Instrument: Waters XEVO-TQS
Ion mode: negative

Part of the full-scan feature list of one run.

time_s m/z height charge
743 93.208 1.9e6 -
743 146.987 1.8e6 -
746 152.109 1.9e6 -
748 147.051 1.8e6 -
748 498.375 1.7e6 -
748 147.115 1.6e6 -
751 311.198 2.5e6 -
751 156.783 2.0e6 -
751 226.886 1.8e6 -
751 95.128 1.7e6 -
754 151.917 3.6e6 -
754 175.093 2.7e6 -
754 201.086 2.7e6 -
754 267.154 2.0e6 -
754 479.235 2.0e6 -
754 136.744 1.9e6 -
754 269.138 1.8e6 -
754 136.680 1.7e6 -
756 152.301 2.2e6 -
756 151.469 2.1e6 -
756 92.888 1.9e6 -
756 325.153 1.7e6 -
759 141.353 2.0e6 -
759 265.041 1.8e6 -
759 240.970 1.6e6 -
762 58.442 3.5e6 -
762 174.773 2.5e6 -
762 217.859 2.2e6 -
762 169.075 2.1e6 -
764 266.961 2.5e6 -
764 255.822 2.3e6 -
764 174.965 2.2e6 -
764 135.655 1.9e6 -
764 218.115 1.8e6 -
767 499.143 1.7e6 -
767 422.456 1.7e6 -
767 478.979 1.7e6 -
767 268.690 1.6e6 -
769 216.450 5.5e6 -
769 217.347 5.1e6 -
